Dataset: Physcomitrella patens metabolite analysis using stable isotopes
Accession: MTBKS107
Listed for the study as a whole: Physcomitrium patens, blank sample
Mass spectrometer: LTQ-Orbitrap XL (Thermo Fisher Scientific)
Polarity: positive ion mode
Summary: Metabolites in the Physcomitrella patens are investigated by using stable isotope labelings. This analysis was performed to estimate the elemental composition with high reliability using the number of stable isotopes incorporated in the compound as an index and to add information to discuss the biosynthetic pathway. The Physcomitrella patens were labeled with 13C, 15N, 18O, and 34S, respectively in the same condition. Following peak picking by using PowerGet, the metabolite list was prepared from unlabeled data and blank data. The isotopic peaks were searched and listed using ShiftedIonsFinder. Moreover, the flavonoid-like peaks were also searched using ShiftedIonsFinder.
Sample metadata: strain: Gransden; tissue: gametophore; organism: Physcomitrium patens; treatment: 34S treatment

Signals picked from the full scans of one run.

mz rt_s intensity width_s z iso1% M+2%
586.224 903 3.2e5 11 1 37 -
763.335 903 2.9e5 5 1 27 -
635.414 903 1.8e5 11 - - -
466.171 903 1.8e5 8 - - -
578.237 903 1.7e5 9 - - -
841.345 903 1.5e5 8 - - -
578.290 903 1.3e5 18 - - -
307.710 905 9.2e5 9 2 24 -
166.083 905 7.4e5 9 - - -
170.170 905 7.1e5 14 2 19 -
170.170 905 7.0e5 14 2 19 -
928.414 905 5.7e5 6 1 48 -
194.639 905 4.5e5 8 - - -
170.142 905 4.0e5 8 - - -
339.341 905 3.8e5 12 - - -
339.285 905 3.5e5 11 - - -
339.333 905 3.4e5 14 1 25 -
339.280 905 3.1e5 12 - - -
196.151 905 2.7e5 12 - - -
720.476 905 2.4e5 5 - - -
339.357 905 2.4e5 14 - - -
171.665 905 2.3e5 14 - - -
610.214 905 2.1e5 6 - - -
188.642 905 2.0e5 18 - - -
339.268 905 1.9e5 11 - - -
181.134 905 1.9e5 12 - - -
170.418 905 1.9e5 12 - - -
149.060 905 1.8e5 9 - - -
154.123 905 1.7e5 18 - - -
578.339 905 1.6e5 14 - - -
375.276 905 1.4e5 8 - - -
270.094 905 1.4e5 26 - - -
578.321 905 1.3e5 9 - - -
170.147 907 6.7e5 11 2 22 -
170.149 907 6.4e5 17 2 23 -
170.175 907 4.9e5 9 2 26 -
385.731 907 4.5e5 9 2 43 -
170.177 907 4.3e5 11 - - -
170.146 907 4.1e5 12 2 37 -
170.130 907 3.4e5 8 - - -
252.243 907 3.2e5 15 1 16 -
657.263 907 2.8e5 9 - - -
578.387 907 1.6e5 14 - - -
578.349 907 1.4e5 15 - - -
716.287 907 1.3e5 9 - - -
170.151 908 9.0e5 8 - - -
171.160 908 6.1e5 18 - - -
407.248 908 5.6e5 11 1 22 47
170.172 908 5.6e5 14 2 23 -
332.700 908 5.1e5 8 - - -
170.144 908 4.9e5 8 2 30 -
458.202 908 3.8e5 12 - - -
540.171 908 3.2e5 11 1 31 -
198.366 908 2.6e5 12 - - -
578.434 908 2.4e5 11 - - -
188.639 908 2.1e5 17 - - -
476.213 908 1.4e5 9 - - -
496.181 908 1.4e5 7 - - -
474.197 908 1.4e5 9 - - -
170.167 909 8.7e5 14 2 21 -
461.185 909 8.1e5 17 1 12 -
195.648 909 7.9e5 11 - - -
339.326 909 5.2e5 15 1 16 -
170.184 909 3.3e5 7 - - -
446.202 909 2.7e5 6 - - -
281.107 909 2.3e5 7 - - -
166.094 909 2.1e5 11 - - -
375.092 909 2.0e5 15 - - -
302.186 909 1.9e5 9 - - -
578.517 909 1.7e5 6 - - -
578.367 909 1.5e5 15 - - -
339.382 909 1.4e5 12 - - -
280.232 909 1.3e5 9 - - -
170.131 911 1.8e5 14 - - -
490.265 911 1.5e5 19 - - -
172.128 912 6.3e5 9 2 22 -
237.087 912 4.1e5 7 - - -
489.245 912 2.5e5 6 - - -
310.218 912 2.2e5 6 - - -
398.156 912 1.6e5 9 - - -
351.175 912 1.5e5 6 - - -
259.081 912 1.3e5 9 - - -
195.123 912 1.2e5 12 - - -
231.050 914 6.5e5 7 - - -
277.092 914 6.0e5 9 - - -
384.115 914 3.9e5 7 - - -
589.198 914 3.2e5 6 - - -
621.241 914 2.6e5 6 - - -
127.039 914 2.4e5 11 - - -
198.369 914 2.0e5 8 - - -
286.074 915 3.0e5 9 - - -
311.130 915 2.4e5 5 - - -
288.070 915 2.4e5 8 - - -
635.302 915 2.3e5 6 - - -
195.146 917 3.7e5 8 - - -
310.150 917 2.1e5 8 - - -
341.207 917 1.7e5 14 2 45 -
603.240 917 1.4e5 8 1 40 -
707.250 917 1.3e5 6 - - -
180.144 918 2.8e5 9 - - -
293.123 918 1.9e5 9 - - -
288.171 918 1.5e5 12 - - -
393.213 918 1.4e5 9 - - -
223.660 920 4.4e5 11 2 32 -
479.187 920 3.1e5 7 - - -
397.134 920 2.7e5 9 - - -
224.092 920 1.3e5 7 - - -
376.171 922 9.1e5 9 1 13 -
181.134 922 8.6e5 7 - - -
163.133 922 4.9e5 10 - - -
325.186 922 3.8e5 10 - - -
730.406 922 3.0e5 12 1 46 -
357.238 922 2.5e5 9 - - -
195.088 922 1.3e5 50 - - -
316.218 923 2.6e5 20 2 37 -
578.564 923 1.7e5 11 - - -
339.326 924 8.7e5 12 1 17 -
332.249 924 6.7e5 7 2 36 -
252.243 924 4.6e5 12 - - -
339.341 924 3.1e5 11 - - -
375.092 924 2.9e5 9 - - -
339.278 924 2.8e5 12 1 20 -
357.202 924 2.8e5 7 - - -
340.325 924 2.7e5 14 - - -
170.417 924 2.6e5 11 - - -
169.902 924 1.9e5 12 3 53 -
170.150 926 8.8e5 9 2 26 -
170.171 926 7.4e5 15 2 16 -
713.593 926 6.6e5 12 1 38 36
170.188 926 5.8e5 7 - - -
266.223 926 5.7e5 12 1 21 -
238.191 926 5.2e5 12 - - -
170.145 926 5.1e5 15 2 33 -
310.218 926 3.3e5 26 2 29 -
198.367 926 3.2e5 11 - - -
188.627 926 2.8e5 14 - - -
188.619 926 2.7e5 12 - - -
188.623 926 2.7e5 14 - - -
188.639 926 2.7e5 12 - - -
188.631 926 2.6e5 14 - - -
154.123 926 2.6e5 14 - - -
188.635 926 2.5e5 14 - - -
188.615 926 2.4e5 12 - - -
740.612 926 2.2e5 12 - - -
188.612 926 2.0e5 15 - - -
188.646 926 2.0e5 14 - - -
578.214 926 1.8e5 8 - - -
578.254 926 1.8e5 11 - - -
188.604 926 1.7e5 14 - - -
188.608 926 1.7e5 15 - - -
188.600 926 1.6e5 14 - - -
188.648 926 1.6e5 15 - - -
188.655 926 1.6e5 14 - - -
578.268 926 1.4e5 12 - - -
578.351 926 1.4e5 11 - - -
472.685 926 1.3e5 14 - - -
170.176 927 5.6e5 12 2 19 -
170.143 927 5.6e5 9 2 24 -
280.229 927 5.2e5 11 1 26 -
170.178 927 5.1e5 12 2 15 -
170.175 927 5.1e5 11 2 21 -
170.144 927 5.0e5 9 2 27 -
339.287 927 4.7e5 9 1 18 -
339.329 927 4.6e5 14 1 22 -
170.130 927 4.3e5 12 2 19 -
339.339 927 4.1e5 12 - - -
170.195 927 3.3e5 12 - - -
170.189 927 3.2e5 12 - - -
170.138 927 2.7e5 11 2 38 -
170.417 927 2.5e5 11 - - -
170.204 927 2.3e5 8 - - -
339.360 927 2.3e5 14 - - -
339.265 927 2.1e5 12 - - -
170.103 927 2.0e5 14 - - -
578.386 927 1.9e5 11 - - -
170.217 927 1.8e5 12 - - -
339.229 927 1.8e5 9 - - -
170.256 927 1.6e5 9 - - -
192.670 927 1.6e5 15 - - -
188.651 927 1.5e5 17 - - -
578.498 927 1.4e5 9 - - -
140.623 927 1.4e5 11 - - -
578.537 927 1.3e5 9 - - -
578.483 927 1.3e5 17 - - -
578.451 927 1.3e5 12 - - -
368.223 929 6.2e5 9 2 38 -
170.665 929 6.0e5 14 - - -
392.223 929 3.7e5 9 2 34 -
648.340 929 2.0e5 12 2 84 -
339.241 929 1.6e5 14 - - -
339.377 929 1.4e5 15 - - -
339.245 929 1.3e5 12 - - -
339.385 929 1.2e5 11 - - -
589.271 931 8.3e5 6 1 24 -
115.075 931 5.9e5 8 - - -
170.172 931 5.8e5 15 2 20 -
339.291 931 5.1e5 15 1 17 -
133.086 931 4.6e5 8 - - -
464.291 931 3.9e5 6 - - -
633.444 931 3.7e5 9 1 35 -
